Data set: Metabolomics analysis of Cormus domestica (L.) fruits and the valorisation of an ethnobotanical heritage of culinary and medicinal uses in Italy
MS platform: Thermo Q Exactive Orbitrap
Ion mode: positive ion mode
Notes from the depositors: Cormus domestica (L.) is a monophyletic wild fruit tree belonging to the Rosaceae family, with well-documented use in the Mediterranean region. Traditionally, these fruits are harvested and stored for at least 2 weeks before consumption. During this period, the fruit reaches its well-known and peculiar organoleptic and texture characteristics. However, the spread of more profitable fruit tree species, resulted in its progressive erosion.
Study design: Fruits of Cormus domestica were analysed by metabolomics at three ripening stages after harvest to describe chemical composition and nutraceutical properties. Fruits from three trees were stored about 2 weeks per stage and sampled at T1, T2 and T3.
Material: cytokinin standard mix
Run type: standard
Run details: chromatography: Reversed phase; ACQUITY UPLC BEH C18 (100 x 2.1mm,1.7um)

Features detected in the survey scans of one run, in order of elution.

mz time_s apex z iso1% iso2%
297.240 741 3.8e5 - - -
164.947 741 3.6e5 - - -
257.136 741 3.3e5 - - -
252.961 741 2.8e5 - - -
141.958 741 8.4e5 - - -
116.990 741 6.1e5 - - -
90.091 741 3.2e5 - - -
517.370 741 3.2e5 - - -
523.600 741 3.1e5 - - -
282.048 741 3.0e5 - - -
171.033 741 2.8e5 - - -
241.141 742 1.3e6 - - -
211.094 742 1.1e6 - - -
133.002 742 5.4e5 - - -
269.172 742 3.6e5 - - -
302.860 742 3.2e5 - - -
202.946 742 3.1e5 - - -
352.897 742 2.9e5 - - -
238.907 742 4.3e5 - - -
157.002 742 3.2e5 - - -
271.151 742 3.0e5 - - -
174.982 743 2.7e5 - - -
162.991 743 1.2e6 - - -
639.495 743 5.2e5 - - -
241.104 743 4.0e5 - - -
289.177 743 3.5e5 - - -
89.961 743 3.1e5 - - -
365.106 743 3.1e5 - - -
413.302 743 3.0e5 - - -
132.102 743 3.0e5 - - -
149.018 743 8.6e5 - - -
245.078 743 6.2e5 - - -
108.926 743 3.2e5 - - -
116.981 744 7.7e5 - - -
259.094 744 5.2e5 - - -
237.074 744 3.0e5 - - -
283.282 744 4.1e5 - - -
117.147 744 3.8e5 - - -
159.967 744 3.6e5 - - -
249.109 744 3.5e5 - - -
430.243 744 3.4e5 - - -
362.241 744 3.2e5 - - -
306.894 744 3.0e5 - - -
143.031 744 3.0e5 - - -
225.146 744 4.6e5 - - -
167.067 744 3.9e5 - - -
141.958 745 8.6e5 - - -
333.049 745 3.7e5 - - -
196.014 745 3.5e5 - - -
172.102 745 2.8e5 - - -
249.157 745 7.0e5 - - -
578.821 745 2.8e5 - - -
75.100 745 1.4e6 - - -
172.988 745 6.6e5 - - -
337.198 745 2.9e5 - - -
227.089 746 3.5e5 - - -
125.107 746 3.2e5 - - -
141.091 746 2.9e5 - - -
310.867 746 3.6e5 - - -
104.070 746 3.2e5 - - -
431.917 746 3.5e5 - - -
338.166 746 3.4e5 - - -
381.297 746 3.3e5 - - -
833.241 747 4.8e5 - - -
123.092 747 3.1e5 - - -
124.976 747 2.9e5 - - -
152.969 747 2.9e5 - - -
242.284 747 2.1e6 1 18 -
149.023 747 1.6e6 - - -
353.145 747 9.0e5 - - -
473.344 747 5.0e5 - - -
832.240 747 4.9e5 - - -
494.566 747 4.1e5 - - -
337.271 747 3.4e5 - - -
289.177 747 3.2e5 - - -
74.068 747 2.9e5 - - -
272.944 748 1.3e6 - - -
560.871 748 1.3e6 - - -
237.146 748 1.0e6 - - -
193.083 748 5.5e5 - - -
328.900 748 3.5e5 - - -
563.464 748 3.4e5 - - -
159.967 748 3.4e5 - - -
171.033 748 3.3e5 - - -
132.102 748 3.3e5 - - -
501.376 748 3.2e5 - - -
167.067 748 3.1e5 - - -
334.915 748 2.8e5 - - -
211.130 748 4.1e5 - - -
478.389 748 3.0e5 - - -
149.006 748 1.0e6 - - -
133.029 748 7.2e5 - - -
118.086 748 4.7e5 - - -
283.151 748 4.4e5 - - -
91.039 748 3.8e5 - - -
153.052 748 3.8e5 - - -
444.843 748 3.2e5 - - -
690.829 748 3.1e5 - - -
141.958 749 8.4e5 - - -
91.980 749 5.2e5 - - -
235.910 749 4.8e5 - - -
365.105 749 3.1e5 - - -
282.048 749 3.1e5 - - -
125.107 749 3.0e5 - - -
307.977 749 3.0e5 - - -
155.031 749 4.2e5 - - -
187.094 749 4.1e5 - - -
90.091 749 2.9e5 - - -
255.156 749 1.7e6 - - -
387.057 749 9.4e5 - - -
159.016 749 4.8e5 - - -
138.989 749 3.6e5 - - -
183.026 749 3.5e5 - - -
299.146 749 3.2e5 - - -
838.838 750 5.6e5 - - -
281.136 750 4.1e5 - - -
142.084 750 3.9e5 - - -
211.144 750 3.7e5 - - -
569.431 750 3.4e5 - - -
306.894 750 3.0e5 - - -
120.959 750 2.8e5 - - -
201.073 750 5.0e5 - - -
349.235 750 3.9e5 - - -
196.014 750 3.8e5 - - -
296.219 750 2.8e5 - - -
187.058 750 9.7e5 - - -
149.018 750 8.2e5 - - -
133.039 750 5.6e5 - - -
832.821 750 4.8e5 - - -
287.133 750 4.0e5 - - -
517.371 750 3.6e5 - - -
413.302 750 3.5e5 - - -
278.893 750 3.5e5 - - -
177.977 750 3.1e5 - - -
150.969 750 3.0e5 - - -
476.906 750 2.9e5 - - -
431.917 750 2.9e5 - - -
253.141 751 1.6e6 - - -
172.988 751 7.2e5 - - -
249.109 751 3.6e5 - - -
606.472 751 3.6e5 - - -
265.141 751 3.2e5 - - -
367.245 751 3.2e5 - - -
98.961 751 3.2e5 - - -
231.084 751 4.9e5 - - -
104.107 751 3.9e5 - - -
175.058 751 3.7e5 - - -
215.052 751 3.6e5 - - -
136.000 751 3.6e5 - - -
120.056 751 3.5e5 - - -
297.049 751 3.4e5 - - -
123.050 751 3.3e5 - - -
389.397 751 2.8e5 - - -
217.104 752 2.3e6 - - -
197.114 752 6.8e5 - - -
149.972 752 3.4e5 - - -
128.989 752 3.4e5 - - -
247.012 752 3.1e5 - - -
180.136 752 7.1e5 - - -
203.060 752 4.2e5 - - -
158.096 752 4.1e5 - - -
297.167 752 3.8e5 - - -
132.102 752 3.6e5 - - -
203.062 752 3.0e5 - - -
149.023 752 1.7e6 - - -
770.850 752 5.9e5 - - -
167.067 752 3.7e5 - - -
245.128 752 3.2e5 - - -
141.958 752 6.6e5 - - -
363.929 752 3.9e5 - - -
338.167 752 3.2e5 - - -
241.068 752 3.0e5 - - -
202.113 752 2.9e5 - - -
213.109 753 7.0e5 - - -
285.131 753 3.4e5 - - -
225.109 753 1.8e6 - - -
575.412 753 4.0e5 - - -
203.043 753 3.8e5 - - -
104.070 753 3.6e5 - - -
202.946 753 3.6e5 - - -
628.859 753 1.0e6 - - -
764.833 753 5.9e5 - - -
853.725 753 4.3e5 1 63 -
243.287 753 3.1e5 - - -
143.031 753 3.1e5 - - -
227.089 753 3.0e5 - - -
523.600 754 4.3e5 - - -
241.104 754 4.1e5 - - -
444.843 754 2.9e5 - - -
285.167 754 4.9e5 - - -
147.065 754 4.0e5 - - -
167.067 754 3.1e5 - - -
155.032 754 3.3e5 - - -
169.047 755 5.8e5 - - -
379.281 755 5.5e5 - - -
372.319 755 4.0e5 - - -
157.002 755 3.8e5 - - -
164.947 755 3.3e5 - - -
172.102 755 3.1e5 - - -
135.992 755 2.8e5 - - -
340.932 755 6.5e5 - - -
83.010 755 3.5e5 - - -
89.115 755 9.2e5 - - -
267.120 756 4.5e5 - - -
219.026 756 4.2e5 - - -
174.982 756 3.4e5 - - -
237.074 756 3.1e5 - - -
334.915 756 3.1e5 - - -
305.245 756 2.7e5 - - -
615.496 756 4.8e5 - - -
172.094 756 3.8e5 - - -
150.969 756 3.3e5 - - -
269.172 756 3.3e5 - - -
298.199 756 3.2e5 - - -
108.926 756 3.0e5 - - -
116.990 756 5.8e5 - - -
303.897 756 5.2e5 - - -
183.026 756 4.2e5 - - -
146.081 756 4.1e5 - - -
622.842 756 3.7e5 - - -
362.241 756 3.1e5 - - -
652.826 756 3.1e5 - - -
419.315 757 4.0e5 - - -
136.000 757 3.2e5 - - -
115.075 757 3.1e5 - - -
492.884 757 1.8e6 - - -
252.961 757 4.0e5 - - -
379.245 757 3.7e5 - - -
352.897 757 3.6e5 - - -
338.167 757 2.8e5 - - -
586.835 757 2.7e5 - - -
204.957 758 1.7e6 - - -
283.282 758 4.1e5 - - -
125.107 758 3.0e5 - - -
943.735 758 5.7e5 - - -
817.610 758 3.5e5 - - -
299.146 758 3.4e5 - - -
128.989 758 3.2e5 - - -
243.287 758 2.8e5 - - -
560.503 758 2.2e6 1 40 -
498.901 758 2.1e6 - - -
475.414 758 1.8e6 1 33 -
149.023 758 1.6e6 - - -
590.550 758 7.8e5 - - -
562.520 758 7.7e5 - - -
696.846 758 7.3e5 - - -
592.530 758 7.0e5 - - -
419.351 758 6.4e5 - - -
621.446 758 5.6e5 - - -
584.838 758 5.1e5 - - -
217.047 758 4.6e5 - - -
326.903 758 3.8e5 - - -
250.992 758 3.2e5 - - -
72.081 758 3.1e5 - - -
74.068 758 3.1e5 - - -
107.049 758 1.3e6 - - -
615.429 758 5.5e5 - - -
255.149 758 4.0e5 - - -
217.143 758 3.9e5 - - -
174.983 758 3.9e5 - - -
923.766 758 2.8e5 - - -
382.872 759 8.2e5 - - -
444.843 759 2.8e5 - - -
184.977 759 3.3e5 - - -
73.013 759 3.2e5 - - -
641.511 759 1.0e6 1 39 -
301.075 759 7.9e5 - - -
419.315 759 3.2e5 - - -
306.894 759 3.0e5 - - -
566.888 760 1.5e6 - - -
141.958 760 8.0e5 - - -
83.010 760 3.7e5 - - -
100.112 760 5.5e5 - - -
295.152 760 4.7e5 - - -
87.083 760 4.4e5 - - -
218.920 760 4.1e5 - - -
213.146 760 1.8e6 - - -
116.982 760 8.1e5 - - -
269.136 760 6.0e5 - - -
415.272 760 6.0e5 - - -
176.023 760 4.3e5 - - -
378.854 760 3.9e5 - - -
420.885 760 3.6e5 - - -
523.600 760 3.2e5 - - -
127.073 760 3.0e5 - - -
237.074 760 3.0e5 - - -
305.157 761 8.9e5 - - -
452.858 761 6.6e5 - - -
228.956 761 4.8e5 - - -
363.929 761 3.0e5 - - -
136.000 761 3.4e5 - - -
198.127 761 4.9e5 - - -
518.847 761 4.2e5 - - -
203.060 761 4.1e5 - - -
297.240 761 3.2e5 - - -
203.062 761 3.0e5 - - -
235.130 761 2.8e5 - - -
517.370 761 2.8e5 - - -
150.008 762 5.2e5 - - -
153.052 762 4.4e5 - - -
606.473 762 3.9e5 - - -
419.315 762 3.4e5 - - -
379.245 762 3.3e5 - - -
80.948 762 8.8e5 - - -
133.040 762 6.2e5 - - -
135.002 762 5.6e5 - - -
349.183 762 5.2e5 - - -
202.946 762 4.5e5 - - -
314.931 762 3.8e5 - - -
367.245 762 3.6e5 - - -
245.128 762 3.1e5 - - -
108.081 762 9.0e5 - - -
133.030 762 6.4e5 - - -
302.860 762 3.5e5 - - -
199.058 762 3.3e5 - - -
333.049 763 4.6e5 - - -
287.133 763 4.0e5 - - -
195.018 763 3.2e5 - - -
634.876 763 1.1e6 - - -
197.078 763 1.1e6 - - -
211.144 763 4.0e5 - - -
173.078 763 2.6e6 - - -
205.057 763 7.1e5 - - -
157.047 763 6.5e5 - - -
252.961 763 3.6e5 - - -
216.922 764 1.1e6 - - -
384.871 764 5.6e5 - - -
251.125 764 5.5e5 - - -
289.925 764 5.1e5 - - -
548.402 764 3.3e5 - - -
250.992 764 3.0e5 - - -
128.989 764 3.5e5 - - -
146.030 764 3.5e5 - - -
311.183 764 4.0e5 - - -
167.067 764 3.8e5 - - -
174.982 764 3.3e5 - - -
338.166 764 3.2e5 - - -
424.896 764 2.8e6 - - -
236.071 764 1.8e6 - - -
516.850 764 6.6e5 - - -
215.088 764 3.0e5 - - -
315.887 765 5.3e5 - - -
699.605 765 3.9e5 - - -
529.461 765 3.7e5 - - -
115.075 765 3.4e5 - - -
380.876 765 1.4e6 - - -
551.443 765 9.5e5 1 39 -
172.988 765 7.1e5 - - -
328.900 765 3.9e5 - - -
164.947 765 3.7e5 - - -
271.151 765 3.3e5 - - -
337.271 765 3.2e5 - - -
262.992 765 2.9e5 - - -
297.167 765 4.0e5 - - -
299.146 765 2.8e5 - - -
120.102 766 1.0e6 - - -
136.969 766 4.6e5 - - -
125.107 766 3.8e5 - - -
158.096 766 3.7e5 - - -
147.065 766 3.4e5 - - -
247.899 766 3.4e5 - - -
585.355 766 3.3e5 - - -
128.070 766 3.2e5 - - -
362.241 766 3.1e5 - - -
90.979 766 3.0e5 - - -
249.109 766 3.0e5 - - -
227.954 766 1.2e6 - - -
130.055 766 3.4e5 - - -
378.854 766 3.2e5 - - -
322.951 766 2.9e5 - - -
203.043 766 3.7e5 - - -
160.990 766 3.0e5 - - -
144.138 766 3.0e5 - - -
86.096 767 9.7e5 - - -
281.136 767 3.4e5 - - -
652.825 767 3.3e5 - - -
365.106 767 3.3e5 - - -
128.070 767 3.3e5 - - -
83.010 767 3.0e5 - - -
690.830 767 2.9e5 - - -
162.991 767 1.0e6 - - -
114.040 767 3.3e5 - - -
94.065 767 2.8e5 - - -
169.083 767 6.3e5 - - -
203.059 767 4.4e5 - - -
372.882 767 3.8e5 - - -
101.003 767 3.5e5 - - -
172.988 768 6.6e5 - - -
149.023 768 1.5e6 - - -
571.387 768 3.2e5 - - -
245.128 769 3.7e5 - - -
165.987 769 3.5e5 - - -
227.089 769 3.0e5 - - -
195.018 769 3.0e5 - - -
211.130 769 5.2e5 - - -
143.068 769 3.9e5 - - -
444.843 769 3.6e5 - - -
175.058 769 3.7e5 - - -
283.282 769 3.6e5 - - -
125.096 769 3.5e5 - - -
